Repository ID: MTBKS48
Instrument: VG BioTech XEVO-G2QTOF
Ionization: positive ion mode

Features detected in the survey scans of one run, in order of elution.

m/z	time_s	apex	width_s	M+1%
407.301	710	6.6e2	1	-
607.292	710	5.3e2	0	-
362.238	710	3.6e2	4	-
400.197	710	7.8e2	5	-
196.063	710	6.6e2	1	-
419.323	710	5.3e2	1	-
85.076	711	4.8e2	1	-
457.273	711	6.5e2	2	-
419.315	711	6.4e2	2	26
419.311	712	5.5e2	1	-
196.065	712	4.9e2	1	-
259.167	712	4.7e2	1	-
234.018	712	3.2e2	1	-
457.269	713	6.6e2	1	34
196.062	713	3.7e2	1	-
259.171	713	5.9e2	6	-
236.963	714	4.2e2	0	-
419.312	714	5.3e2	1	-
401.198	714	3.4e2	1	-
196.064	715	6.5e2	2	-
400.202	715	5.9e2	2	-
101.071	715	4.7e2	1	-
146.980	715	4.0e2	3	-
280.097	715	3.1e2	1	-
234.020	715	3.2e2	0	-
279.087	715	7.4e2	1	-
407.293	715	6.0e2	1	-
400.187	715	3.8e2	1	-
419.312	716	3.2e2	3	-
457.269	716	4.4e2	4	-
675.679	718	4.2e2	2	47
254.247	718	3.1e2	2	-
228.197	718	5.7e2	2	-
193.159	718	5.5e2	2	-
196.065	718	5.5e2	4	-
88.075	718	3.4e2	2	-
303.304	718	5.6e2	3	-
85.076	718	5.1e2	3	-
259.165	718	4.3e2	2	-
102.128	719	7.1e2	1	-
400.192	719	4.8e2	1	-
259.173	719	4.6e2	1	-
312.324	719	4.7e2	2	-
280.101	720	3.3e2	1	-
259.164	720	3.2e2	1	-
171.150	720	4.0e2	4	-
400.195	720	7.1e2	1	-
312.331	720	3.4e2	1	-
149.931	721	8.8e2	20	-
362.240	721	3.5e2	1	-
787.482	721	5.6e2	1	-
234.019	721	5.0e2	2	-
766.545	721	3.2e2	1	-
788.486	721	6.0e2	2	-
587.468	721	4.2e2	1	46
587.458	722	3.4e2	1	-
633.111	722	3.7e2	1	-
794.561	722	3.4e2	1	-
407.298	722	7.0e2	4	-
610.193	722	6.9e2	2	-
814.510	722	5.5e2	1	-
787.433	722	4.3e2	2	-
766.544	722	3.6e2	0	-
793.546	722	3.9e2	3	-
611.179	722	6.7e2	1	-
638.210	722	5.2e2	1	-
614.489	723	5.3e2	2	-
794.577	723	3.3e2	1	-
638.214	723	7.8e2	0	-
815.496	723	7.8e2	1	-
820.597	723	6.5e2	2	56
400.186	723	3.4e2	1	-
101.071	723	4.8e2	1	-
793.582	723	4.7e2	2	-
794.565	723	3.7e2	1	-
236.963	723	3.3e2	3	-
144.983	723	8.6e2	5	-
638.228	723	4.3e2	2	-
407.299	723	7.6e2	2	-
815.482	723	4.3e2	1	-
820.585	724	5.8e2	1	-
747.399	724	3.2e2	1	-
815.513	724	4.2e2	1	-
707.391	724	3.6e2	1	-
632.117	724	3.6e2	3	-
196.063	724	5.0e2	4	-
639.202	724	3.3e2	2	-
234.022	724	3.8e2	1	-
280.099	724	3.7e2	1	-
638.212	725	7.7e2	1	43
612.179	725	5.0e2	1	-
815.478	725	3.5e2	1	45
631.114	725	7.9e2	2	-
407.295	725	6.2e2	1	-
815.497	725	4.1e2	1	-
339.346	725	4.9e2	1	-
814.506	725	4.5e2	1	-
88.076	725	3.2e2	1	-
612.185	725	4.4e2	1	-
85.077	725	5.7e2	1	-
611.195	725	5.2e2	1	-
362.238	725	4.0e2	1	-
611.184	726	7.6e2	3	-
633.109	726	3.3e2	2	40
639.217	726	3.6e2	1	-
146.980	726	3.6e2	6	-
407.299	727	8.0e2	5	-
610.172	727	6.4e2	1	-
400.193	728	6.9e2	1	-
400.195	728	5.9e2	0	-
407.293	728	5.6e2	1	-
259.170	729	6.6e2	8	-
234.964	729	3.2e2	3	-
400.201	729	5.1e2	0	-
85.077	729	5.0e2	4	-
171.149	730	3.4e2	1	-
925.607	730	3.3e2	2	-
102.126	730	6.0e2	1	-
234.022	730	4.1e2	2	-
259.170	730	5.7e2	2	-
881.599	731	4.1e2	2	-
338.346	731	6.2e2	1	-
236.960	731	3.5e2	1	-
407.300	732	7.4e2	2	19
171.151	732	3.4e2	2	-
338.340	732	5.3e2	3	-
925.642	732	3.3e2	1	-
234.019	732	3.7e2	1	-
401.192	733	3.2e2	2	-
361.232	733	8.1e2	1	-
400.197	733	7.2e2	2	-
185.097	733	3.4e2	1	-
259.171	733	5.9e2	2	-
234.968	734	3.2e2	1	-
407.297	734	6.6e2	3	-
259.167	734	5.3e2	3	-
171.151	734	3.4e2	1	-
102.127	734	6.1e2	1	-
196.064	734	8.6e2	17	-
280.098	736	3.2e2	1	-
338.344	736	5.1e2	1	-
234.964	737	3.5e2	1	-
234.020	737	5.5e2	1	-
407.300	737	6.9e2	1	-
236.965	738	3.9e2	3	-
259.167	738	5.0e2	1	-
234.968	739	3.8e2	1	-
234.024	739	3.5e2	1	-
338.345	739	4.4e2	1	-
407.300	739	7.0e2	4	12
171.150	739	3.9e2	2	-
259.167	740	7.3e2	1	-
101.071	740	4.5e2	1	-
338.341	740	4.4e2	1	-
85.076	740	4.8e2	1	-
280.099	740	4.7e2	1	-
407.293	740	4.5e2	1	-
338.345	740	3.3e2	1	-
149.931	740	8.4e2	8	-
259.170	741	4.6e2	1	-
338.340	741	6.3e2	1	-
234.965	741	4.2e2	1	-
88.076	742	3.7e2	1	-
407.296	743	7.1e2	3	-
236.963	743	4.0e2	3	-
400.202	743	3.7e2	1	-
196.066	743	6.2e2	1	-
708.507	745	4.1e2	2	-
400.201	745	3.9e2	1	-
234.966	745	4.5e2	3	-
362.244	745	3.2e2	1	-
234.020	746	5.4e2	3	-
146.980	746	3.7e2	3	-
147.932	746	7.6e2	1	-
236.962	746	3.6e2	5	-
685.463	746	3.4e2	2	-
383.218	746	3.2e2	1	-
407.297	747	6.3e2	5	-
259.170	748	7.2e2	4	-
338.345	748	4.8e2	2	-
171.149	749	3.5e2	5	-
338.339	750	3.2e2	3	-
171.145	750	4.2e2	1	-
625.460	750	3.8e2	1	-
648.542	750	5.5e2	2	-
407.302	750	5.3e2	1	-
234.023	751	3.5e2	1	-
625.468	751	4.0e2	1	-
236.962	751	3.6e2	2	-
641.437	751	6.5e2	2	33
234.014	752	3.6e2	2	-
236.961	752	4.2e2	2	-
101.071	752	4.3e2	1	-
407.287	752	3.4e2	1	-
400.194	753	4.7e2	3	-
407.296	753	6.8e2	3	-
88.076	753	3.7e2	2	-
338.340	753	3.3e2	1	-
366.373	753	8.7e2	2	-
232.012	754	6.6e2	1	-
597.396	754	3.3e2	1	-
234.020	754	6.4e2	1	-
361.239	754	9.0e2	4	-
259.169	754	5.6e2	3	-
366.373	754	6.8e2	1	-
597.415	755	7.3e2	1	37
205.039	755	3.5e2	1	-
190.987	755	5.4e2	2	-
147.984	755	3.2e2	1	-
259.169	755	5.7e2	2	-
105.954	755	5.1e2	2	-
604.515	755	7.7e2	4	-
407.299	755	5.7e2	2	-
104.107	755	3.6e2	1	-
204.020	756	7.3e2	3	-
196.064	756	9.1e2	14	-
234.008	756	3.9e2	1	-
605.512	756	4.8e2	1	-
604.495	756	3.2e2	1	-
604.508	756	5.6e2	2	-
361.234	757	7.1e2	1	-
340.356	757	5.3e2	3	-
232.014	757	8.0e2	4	-
204.018	758	4.5e2	1	-
361.237	758	8.8e2	4	30
236.965	758	3.6e2	1	-
259.165	758	3.7e2	2	-
204.017	758	3.8e2	1	-
196.061	759	7.5e2	1	-
234.018	759	7.2e2	0	-
206.017	759	3.2e2	1	-
234.013	759	5.4e2	1	-
190.985	760	3.1e2	1	-
361.245	760	3.6e2	1	-
407.298	760	8.1e2	5	-
190.955	760	7.9e2	1	-
196.064	760	7.6e2	5	-
560.491	761	5.5e2	1	32
554.390	761	3.4e2	1	-
560.486	761	4.6e2	2	-
259.164	761	3.9e2	1	-
361.236	762	6.0e2	4	-
88.076	762	6.6e2	2	-
234.017	762	5.8e2	3	-
232.013	762	7.4e2	1	-
554.383	762	4.0e2	2	-
236.960	762	4.1e2	1	-
537.414	762	3.6e2	1	-
145.982	762	3.6e2	1	-
259.169	762	3.4e2	1	-
204.018	762	4.6e2	5	-
85.076	763	4.3e2	2	-
338.340	763	3.7e2	1	-
279.095	763	8.4e2	0	-
871.168	764	4.0e2	1	-
139.914	764	3.4e2	1	-
147.931	764	9.1e2	6	-
401.194	764	7.0e2	3	-
149.928	764	3.8e2	1	-
122.925	764	6.2e2	2	-
234.017	765	5.4e2	1	-
383.222	765	5.9e2	2	-
171.149	765	3.6e2	2	-
279.093	765	8.7e2	3	-
383.216	765	7.2e2	2	-
407.293	765	6.1e2	1	-
234.010	765	4.4e2	1	-
286.905	766	9.0e2	0	-
145.984	766	5.5e2	2	-
105.954	766	5.0e2	2	-
102.128	766	3.9e2	0	-
259.170	766	3.6e2	1	-
175.119	766	9.2e2	2	-
167.011	766	7.8e2	1	-
201.977	766	6.1e2	1	-
99.512	766	6.0e2	1	-
186.014	766	4.0e2	1	-
101.071	766	3.9e2	1	-
85.077	766	3.5e2	1	-
91.009	766	9.4e2	1	-
100.957	766	9.2e2	1	-
226.013	766	8.4e2	1	-
207.019	766	6.7e2	0	-
975.566	766	6.3e2	1	77
365.111	766	5.4e2	1	-
172.986	766	5.4e2	1	-
159.005	766	5.2e2	1	-
382.932	766	4.8e2	1	-
183.961	766	4.7e2	1	-
138.971	766	4.2e2	1	-
213.016	766	4.2e2	1	-
167.988	766	4.0e2	1	-
486.820	766	3.8e2	1	-
303.896	766	3.7e2	1	-
244.022	766	3.4e2	1	-
254.862	766	3.3e2	1	-
114.016	766	8.9e2	1	-
217.995	766	8.8e2	1	-
132.531	766	8.5e2	2	-
92.503	766	7.1e2	1	-
202.996	766	6.9e2	1	-
180.004	766	6.8e2	1	-
147.953	766	6.6e2	1	-
184.016	766	6.6e2	1	-
179.993	766	6.1e2	1	-
261.868	766	5.6e2	2	-
92.006	766	5.3e2	1	-
226.008	766	5.0e2	1	-
243.892	766	4.1e2	1	-
103.961	766	4.0e2	1	-
219.991	766	3.5e2	1	-
204.989	766	3.3e2	1	-
106.086	766	7.1e2	1	-
188.037	766	6.8e2	1	-
341.901	766	6.0e2	2	-
926.580	766	5.7e2	1	-
955.599	766	4.5e2	1	-
256.892	766	4.0e2	1	-
953.555	766	3.5e2	1	-
336.988	766	3.4e2	1	-
167.522	766	7.6e2	1	-
337.146	766	7.0e2	1	-
782.564	766	6.4e2	1	53
174.956	766	4.2e2	1	-
345.917	766	4.1e2	1	-
127.039	766	3.8e2	1	-
159.008	766	3.8e2	1	-
447.044	766	3.6e2	1	-
180.990	766	3.4e2	1	-
145.050	766	3.2e2	1	-
631.333	766	3.2e2	1	-
498.256	766	9.0e2	1	35
497.753	766	6.8e2	1	-
274.902	766	5.0e2	1	-
263.893	766	4.2e2	1	-
585.447	766	5.1e2	1	-
200.028	766	5.1e2	1	-
147.076	766	4.8e2	2	-
317.922	766	4.2e2	1	-
315.931	766	7.4e2	1	-
221.992	766	4.3e2	0	-
180.009	766	4.0e2	1	-
273.899	766	3.7e2	1	-
153.959	767	7.4e2	3	-
252.859	767	7.1e2	2	-
332.917	767	7.1e2	1	-
179.998	767	6.4e2	1	-
289.889	767	3.6e2	0	-
313.269	767	3.4e2	2	-
183.964	767	7.3e2	1	-
261.870	767	5.7e2	1	-
660.362	767	3.9e2	1	-
344.922	767	3.4e2	1	-
169.979	767	5.6e2	1	-
167.991	767	4.5e2	1	-
196.993	767	3.3e2	1	-
165.988	767	9.0e2	2	-
114.016	767	6.6e2	1	-
117.960	767	6.1e2	1	-
127.971	767	5.2e2	1	-
336.153	767	3.5e2	2	-
478.329	767	6.2e2	2	-
288.892	767	4.3e2	1	-
167.984	767	3.5e2	1	-
138.994	767	3.5e2	1	-
154.965	767	9.0e2	2	-
659.354	767	8.6e2	1	-
99.971	767	7.6e2	1	-
109.522	767	5.2e2	1	-
497.756	767	3.8e2	1	-
286.906	767	3.4e2	1	-
201.974	767	6.0e2	1	-
138.971	767	5.2e2	1	-
92.005	767	3.8e2	1	-
199.988	767	3.2e2	2	-
146.986	767	4.5e2	1	-
614.487	768	4.5e2	1	-
782.573	768	3.4e2	1	-
180.990	768	3.2e2	1	-
335.255	768	3.2e2	1	-
149.988	768	7.6e2	3	-
179.992	768	5.2e2	1	-
138.973	768	4.2e2	1	-
125.963	768	3.2e2	1	-
131.535	768	4.1e2	1	-
300.899	768	3.4e2	0	-
196.997	769	3.4e2	1	-
178.988	769	8.9e2	1	-
108.961	769	3.7e2	3	-
137.987	769	3.3e2	1	-
224.992	769	5.8e2	1	-
201.976	769	6.0e2	1	-
158.004	769	3.8e2	1	-
115.966	769	4.5e2	1	-
126.972	770	8.8e2	6	-
196.996	770	3.2e2	1	-
125.965	770	3.8e2	2	-
299.885	770	3.2e2	1	-
179.994	770	4.9e2	1	-
171.992	770	6.5e2	2	-
